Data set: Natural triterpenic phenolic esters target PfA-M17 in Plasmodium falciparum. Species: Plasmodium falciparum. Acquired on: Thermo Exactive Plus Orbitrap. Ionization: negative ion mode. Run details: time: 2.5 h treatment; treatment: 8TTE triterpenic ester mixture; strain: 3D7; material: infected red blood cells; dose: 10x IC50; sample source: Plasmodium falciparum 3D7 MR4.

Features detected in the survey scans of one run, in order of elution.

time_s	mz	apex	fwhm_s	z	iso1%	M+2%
1254	334.238	3.1e6	6	1	22	-
1254	433.306	2.0e6	6	1	24	-
1254	447.306	1.4e6	6	-	-	-
1254	431.311	6.2e5	7	1	31	-
1254	422.337	5.1e5	10	-	-	-
1255	429.331	2.6e6	6	1	27	-
1255	342.264	2.5e6	6	1	19	-
1255	250.144	8.1e5	4	-	-	-
1255	263.212	4.7e5	5	-	-	-
1256	430.279	3.5e6	5	1	26	-
1256	443.303	2.6e6	7	1	28	24
1256	443.383	2.1e6	5	1	30	-
1256	373.269	9.1e5	5	-	-	-
1256	836.540	9.0e5	67	1	52	-
1256	455.384	8.7e5	7	1	29	-
1256	258.206	7.9e5	5	-	-	-
1256	421.378	7.5e5	10	1	30	-
1256	493.363	6.2e5	27	-	-	-
1256	634.477	4.9e5	6	-	-	-
1256	445.290	4.8e5	6	-	-	-
1256	362.269	4.3e5	6	-	-	-
1256	497.357	3.8e5	34	-	-	-
1257	305.211	4.3e5	8	-	-	-
1257	377.279	1.4e6	7	1	24	-
1257	435.285	1.3e6	5	1	27	47
1257	417.287	6.3e5	8	-	-	-
1257	381.311	5.4e5	20	-	-	-
1257	297.242	4.5e5	6	-	-	-
1257	267.195	3.8e5	10	-	-	-
1258	376.261	1.2e6	5	1	21	-
1258	461.321	7.9e5	8	-	-	-
1258	353.316	7.0e5	7	1	24	-
1258	332.222	6.8e5	7	-	-	-
1258	363.241	6.2e5	5	-	-	-
1258	262.180	6.1e5	6	-	-	-
1258	596.571	5.6e5	6	1	46	-
1258	389.293	5.4e5	5	-	-	-
1258	459.334	5.3e5	4	-	-	-
1258	887.561	4.7e5	59	1	56	-
1258	330.219	4.6e5	6	-	-	-
